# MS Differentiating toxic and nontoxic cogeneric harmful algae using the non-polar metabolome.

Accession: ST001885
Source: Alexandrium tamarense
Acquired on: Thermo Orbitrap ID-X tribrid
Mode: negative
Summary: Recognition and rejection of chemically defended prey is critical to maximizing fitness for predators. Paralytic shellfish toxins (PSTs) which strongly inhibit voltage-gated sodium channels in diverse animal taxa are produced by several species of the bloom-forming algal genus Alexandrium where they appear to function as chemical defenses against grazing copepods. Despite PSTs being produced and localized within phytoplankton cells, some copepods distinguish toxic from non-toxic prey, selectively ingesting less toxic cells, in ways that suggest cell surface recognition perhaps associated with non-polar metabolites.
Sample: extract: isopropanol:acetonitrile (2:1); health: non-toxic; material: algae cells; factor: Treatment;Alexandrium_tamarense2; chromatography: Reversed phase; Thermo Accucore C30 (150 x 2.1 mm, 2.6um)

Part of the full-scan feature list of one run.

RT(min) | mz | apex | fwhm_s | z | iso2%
1.03 | 1115.715 | 1.7e5 | 8 | - | -
1.03 | 509.313 | 1.7e5 | 33 | - | -
1.03 | 462.964 | 1.3e5 | 7 | - | -
1.04 | 383.244 | 6.8e5 | 23 | 1 | -
1.04 | 437.143 | 4.4e5 | 8 | - | -
1.04 | 1009.705 | 4.1e5 | 5 | 1 | -
1.04 | 301.202 | 3.9e5 | 9 | - | -
1.04 | 443.265 | 3.7e5 | 20 | - | -
1.04 | 425.255 | 3.3e5 | 18 | 1 | -
1.04 | 457.281 | 3.2e5 | 18 | 1 | -
1.04 | 437.201 | 2.7e5 | 12 | 1 | -
1.04 | 622.359 | 1.8e5 | 8 | - | -
1.04 | 569.333 | 1.8e5 | 26 | - | -
1.04 | 373.202 | 1.5e5 | 11 | - | -
1.04 | 775.383 | 1.5e5 | 3 | - | -
1.04 | 351.217 | 1.4e5 | 15 | - | -
1.04 | 451.271 | 1.3e5 | 17 | - | -
1.04 | 285.207 | 7.8e5 | 9 | 1 | -
1.04 | 683.429 | 7.0e5 | 13 | 1 | 36
1.04 | 373.223 | 3.6e5 | 12 | - | -
1.04 | 529.303 | 2.6e5 | 15 | - | -
1.04 | 409.260 | 2.4e5 | 20 | - | -
1.04 | 541.303 | 2.3e5 | 14 | - | -
1.04 | 309.171 | 1.6e5 | 15 | - | -
1.04 | 501.308 | 1.6e5 | 27 | - | -
1.04 | 599.343 | 1.6e5 | 17 | - | -
1.05 | 257.176 | 4.4e5 | 10 | - | -
1.05 | 499.292 | 2.8e5 | 19 | - | -
1.05 | 513.308 | 2.6e5 | 29 | - | -
1.05 | 646.313 | 1.8e5 | 9 | - | -
1.05 | 495.297 | 1.4e5 | 34 | - | -
1.05 | 389.198 | 1.3e5 | 7 | - | -
1.06 | 369.228 | 4.4e5 | 17 | - | -
1.06 | 359.244 | 1.4e5 | 14 | - | -
1.07 | 413.255 | 5.5e5 | 18 | 1 | -
1.07 | 1068.706 | 2.9e5 | 9 | - | -
1.07 | 555.317 | 2.0e5 | 15 | - | -
1.07 | 583.348 | 1.7e5 | 31 | - | -
1.07 | 647.306 | 1.6e5 | 10 | - | -
1.07 | 539.324 | 1.5e5 | 30 | - | -
1.07 | 420.251 | 1.4e5 | 6 | - | -
1.07 | 283.138 | 1.4e5 | 12 | - | -
1.07 | 515.243 | 1.4e5 | 8 | - | -
1.07 | 766.297 | 1.3e5 | 7 | - | -
1.07 | 257.820 | 1.2e5 | 2 | - | -
1.08 | 353.233 | 6.0e5 | 13 | 1 | -
1.08 | 385.259 | 5.2e5 | 21 | - | -
1.08 | 642.290 | 4.1e5 | 9 | - | -
1.08 | 645.309 | 4.0e5 | 9 | - | -
1.08 | 652.319 | 3.4e5 | 9 | 1 | -
1.08 | 655.338 | 2.8e5 | 9 | 1 | -
1.08 | 295.192 | 2.6e5 | 12 | - | -
1.08 | 481.281 | 1.9e5 | 18 | - | -
1.08 | 1079.747 | 1.8e5 | 15 | - | -
1.08 | 351.181 | 1.6e5 | 16 | - | -
1.08 | 553.303 | 1.6e5 | 18 | - | -
1.08 | 638.354 | 1.5e5 | 10 | - | -
1.08 | 429.286 | 1.5e5 | 28 | - | -
1.09 | 315.218 | 2.9e5 | 11 | - | -
1.09 | 644.287 | 1.4e5 | 9 | - | -
1.10 | 769.316 | 1.4e5 | 8 | - | -
1.11 | 1067.702 | 4.0e5 | 18 | - | -
1.11 | 493.318 | 4.0e5 | 9 | 1 | -
1.11 | 439.270 | 2.9e5 | 25 | - | -
1.11 | 483.297 | 2.7e5 | 32 | - | -
1.11 | 284.195 | 2.4e5 | 9 | - | -
1.11 | 443.302 | 1.8e5 | 39 | - | -
1.12 | 293.176 | 3.8e5 | 9 | - | -
1.12 | 512.961 | 1.4e5 | 7 | - | -
1.12 | 442.289 | 1.4e5 | 27 | - | -
1.12 | 386.263 | 1.4e5 | 12 | - | -
1.14 | 427.270 | 3.8e5 | 25 | - | -
1.14 | 195.812 | 1.8e5 | 3 | - | -
1.14 | 699.158 | 1.5e5 | 13 | - | -
1.14 | 387.286 | 1.5e5 | 7 | - | -
1.14 | 365.233 | 1.5e5 | 16 | - | -
1.14 | 193.816 | 1.4e5 | 12 | - | -
1.15 | 367.249 | 7.5e5 | 18 | 1 | -
1.15 | 371.244 | 4.0e5 | 24 | - | -
1.15 | 471.297 | 2.8e5 | 31 | - | -
1.15 | 455.161 | 1.7e5 | 8 | - | -
1.16 | 309.153 | 3.3e5 | 10 | 1 | -
1.16 | 269.130 | 2.5e5 | 7 | - | -
1.17 | 299.223 | 4.1e5 | 12 | 1 | -
1.17 | 453.286 | 2.8e5 | 22 | - | -
1.17 | 499.172 | 2.8e5 | 7 | - | -
1.17 | 421.155 | 2.1e5 | 8 | - | -
1.18 | 1123.649 | 1.5e5 | 8 | - | -
1.19 | 687.310 | 2.7e5 | 11 | 1 | -
1.19 | 275.166 | 1.2e5 | 9 | - | -
1.20 | 172.830 | 4.3e5 | 18 | - | -
1.20 | 677.281 | 2.4e5 | 10 | 1 | 61
1.20 | 174.827 | 1.3e5 | 17 | - | -
1.21 | 168.836 | 4.5e5 | 24 | - | -
1.21 | 801.288 | 1.3e5 | 9 | - | -
1.22 | 345.183 | 1.3e5 | 10 | - | -
1.24 | 201.802 | 5.7e5 | 2 | - | -
1.24 | 160.842 | 4.3e5 | 2 | - | -
1.24 | 162.839 | 4.1e5 | 3 | - | -
1.25 | 399.158 | 2.0e5 | 8 | - | -
